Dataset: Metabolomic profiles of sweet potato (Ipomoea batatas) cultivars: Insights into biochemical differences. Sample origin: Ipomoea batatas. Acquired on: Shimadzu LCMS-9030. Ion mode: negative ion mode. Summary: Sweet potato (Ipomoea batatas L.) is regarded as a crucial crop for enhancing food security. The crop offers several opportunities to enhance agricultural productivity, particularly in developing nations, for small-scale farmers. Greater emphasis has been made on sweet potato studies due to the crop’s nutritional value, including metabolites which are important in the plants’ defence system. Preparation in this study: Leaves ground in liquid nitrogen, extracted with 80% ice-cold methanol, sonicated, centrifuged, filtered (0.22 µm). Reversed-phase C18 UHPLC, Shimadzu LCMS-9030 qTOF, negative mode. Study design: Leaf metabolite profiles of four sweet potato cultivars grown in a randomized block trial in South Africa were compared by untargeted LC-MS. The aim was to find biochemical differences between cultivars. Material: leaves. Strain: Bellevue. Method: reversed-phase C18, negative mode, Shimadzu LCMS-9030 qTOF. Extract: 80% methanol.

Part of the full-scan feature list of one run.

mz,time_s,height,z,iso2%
423.8904,519,1.6e3,1,-
449.8579,519,1.0e3,-,-
450.4009,519,2.0e3,-,-
423.9165,519,1.0e3,-,-
449.9273,519,9.3e2,-,-
449.8488,520,1.2e3,-,-
424.3984,520,1.9e3,-,-
449.7190,520,1.3e3,2,-
450.7350,520,9.4e2,-,-
452.2767,520,1.8e3,-,-
281.2489,520,2.1e3,-,-
449.7396,520,1.7e3,2,-
424.1970,520,1.1e3,-,-
603.2024,520,9.4e2,-,-
449.8066,521,2.8e3,-,-
424.3505,521,1.3e3,-,-
423.9147,521,1.3e3,-,-
449.5386,521,1.0e3,-,-
585.2437,521,2.0e3,1,-
896.5150,521,1.8e3,-,-
423.7221,521,1.1e3,-,-
450.3875,521,2.5e3,-,-
449.9312,521,1.4e3,-,-
450.6379,521,1.0e3,2,-
449.6825,521,9.1e2,-,-
450.6637,521,1.0e3,-,-
921.5264,522,1.6e3,1,-
899.5450,522,1.2e3,-,-
449.6628,522,1.1e3,3,-
449.8321,522,1.5e3,-,-
423.7968,522,1.2e3,-,-
450.3688,522,1.1e3,-,-
547.2456,522,1.4e3,-,-
450.5314,522,1.1e3,-,-
549.1943,522,3.9e3,-,-
518.2596,522,2.8e3,-,-
449.9870,522,1.2e3,-,-
423.5785,523,1.1e3,-,-
450.7847,523,9.4e2,-,-
551.1960,523,9.1e2,-,-
450.4157,523,2.1e3,-,-
449.4919,523,1.9e3,-,-
450.1004,523,9.2e2,-,-
450.3939,523,3.2e3,-,-
450.7098,524,1.2e3,2,-
449.6144,524,1.2e3,-,-
450.8137,524,1.0e3,-,-
255.1717,524,2.4e3,-,-
423.7479,524,1.4e3,-,-
793.5166,524,2.3e3,-,-
450.7601,524,1.5e3,-,-
569.2275,524,1.1e3,-,-
964.3955,524,2.1e3,-,-
449.5226,524,1.1e3,-,-
960.3983,524,9.6e2,-,-
962.3975,525,2.0e3,-,-
450.3831,525,2.0e3,-,-
507.2262,525,1.7e3,-,-
449.5593,525,1.3e3,-,-
966.3935,525,2.1e3,1,-
449.7780,525,1.3e3,-,-
449.9527,525,1.2e3,-,-
281.1603,525,1.3e3,-,-
423.5107,525,1.3e3,-,-
998.3735,526,1.0e3,-,-
423.4680,526,1.4e3,-,-
130.9438,526,1.2e3,-,-
115.9203,526,2.5e3,-,-
450.4164,526,1.3e3,-,-
450.3986,526,1.8e3,-,-
423.3763,527,2.5e3,-,-
423.4538,527,1.1e3,-,-
116.9280,527,3.2e3,-,-
100.9331,527,1.7e3,-,-
515.3545,527,1.2e3,-,-
395.2265,527,9.3e2,-,-
450.3825,527,1.2e3,-,-
449.9940,527,1.0e3,-,-
255.1781,528,1.5e3,-,-
968.3917,528,1.1e3,-,-
463.2838,529,9.4e2,-,-
423.3614,529,1.3e3,-,-
450.4147,530,9.4e2,-,-
411.2911,532,1.2e3,-,-
811.5153,532,1.1e3,1,57
821.5442,532,2.8e3,1,-
450.3857,533,1.6e3,-,-
449.3962,533,2.9e3,-,-
480.3107,534,2.4e3,-,-
449.7218,534,1.2e3,-,-
450.3684,535,1.2e3,-,-
281.1743,536,1.7e3,-,-
341.3068,536,9.2e2,-,-
450.4014,537,2.2e3,-,-
653.2308,537,9.7e2,-,-
450.4155,539,1.2e3,-,-
531.2438,541,1.0e3,-,-
437.2686,543,1.7e3,-,-
713.5140,545,1.1e3,-,-
461.3285,546,1.3e3,-,-
709.3375,546,1.4e3,-,-
535.3867,548,3.8e3,1,-
543.2721,549,9.9e2,-,-
692.4395,550,9.4e2,-,-
477.2902,551,9.1e2,-,-
691.4359,552,1.5e3,-,-
506.3270,553,1.1e3,-,-
635.2526,554,9.9e2,1,-
659.4675,555,9.8e2,-,-
765.5187,556,1.1e3,1,-
609.3944,560,1.7e3,-,-
387.2912,561,1.0e3,-,-
525.3576,562,9.6e2,-,-
951.5851,563,1.1e3,-,-
961.6129,564,3.7e3,-,-
915.6050,564,9.4e2,-,-
962.6166,565,2.1e3,-,-
843.5323,567,1.5e3,-,-
708.4709,569,2.9e3,-,-
711.4923,569,1.5e3,-,-
842.4750,570,1.4e3,1,-
757.5317,571,1.6e3,-,-
710.5233,571,1.3e3,1,-
756.5288,571,3.1e3,-,-
746.5000,572,2.0e3,-,-
597.3944,573,1.6e3,-,-
413.3067,573,2.7e3,1,-
979.5669,574,1.9e3,-,-
980.5687,575,1.1e3,-,-
457.3728,581,3.5e3,-,-
739.5121,583,9.2e2,-,-
458.3756,583,1.5e3,-,-
681.4513,592,9.8e2,-,-
465.3049,592,9.3e2,-,-
549.4022,592,1.6e3,-,-
739.5137,595,9.2e2,-,-
823.5918,598,9.7e2,-,-
833.6213,598,1.2e3,-,-
919.5663,598,9.7e2,-,-
661.2777,599,1.7e3,-,-
832.6179,599,2.3e3,-,-
797.5442,599,1.5e3,-,-
822.5892,600,1.9e3,-,-
786.6122,600,1.4e3,-,-
918.5648,601,1.5e3,-,-
787.5148,602,9.6e2,-,-
613.4088,603,2.5e3,1,-
311.1690,603,9.4e2,-,-
631.3997,604,1.5e3,-,-
661.4097,604,1.4e3,-,-
741.4374,605,9.6e2,-,-
982.7901,606,1.8e3,-,-
971.7279,606,9.4e2,-,-
982.8746,607,1.0e3,-,-
478.3029,607,2.0e3,-,-
982.0000,607,1.0e3,-,-
982.7578,608,3.3e3,-,-
973.7089,608,9.7e2,-,-
452.2871,608,2.3e3,-,-
983.8405,608,1.1e3,-,-
981.7976,608,3.9e3,1,-
983.7163,608,1.3e3,-,-
998.5723,609,3.1e3,1,-
703.3567,609,3.0e3,-,-
983.4471,609,1.2e3,-,-
983.1404,609,9.4e2,-,-
937.5827,609,3.4e3,1,-
721.3671,609,1.5e3,-,-
982.9776,609,1.1e3,-,-
519.2714,609,9.6e2,-,-
983.8208,609,1.6e3,-,-
675.3613,609,1.1e3,1,-
982.4978,609,1.2e3,-,-
983.7626,610,2.4e3,-,-
704.3605,610,1.2e3,-,-
657.3504,610,9.3e2,-,-
982.9357,611,1.3e3,-,-
983.4922,611,1.0e3,-,-
982.8265,612,1.6e3,-,-
587.3308,612,1.5e3,1,-
983.7808,612,1.5e3,-,-
983.3654,612,9.8e2,-,-
981.7732,612,3.9e3,-,-
982.9021,612,1.1e3,-,-
983.7487,613,1.4e3,-,-
983.8133,613,1.5e3,-,-
851.6232,614,1.2e3,1,-
860.6493,615,2.0e3,1,-
850.6204,615,1.9e3,-,-
814.6443,615,1.5e3,1,-
947.5988,615,1.4e3,-,-
446.3775,616,1.1e3,-,-
982.7350,616,1.3e3,1,-
946.5953,616,1.6e3,-,-
982.7688,617,2.0e3,-,-
981.7593,619,2.0e3,-,-
843.5067,619,1.0e3,-,-
813.4686,619,1.3e3,-,-
802.5687,620,1.1e3,1,-
830.4751,620,1.8e3,-,-
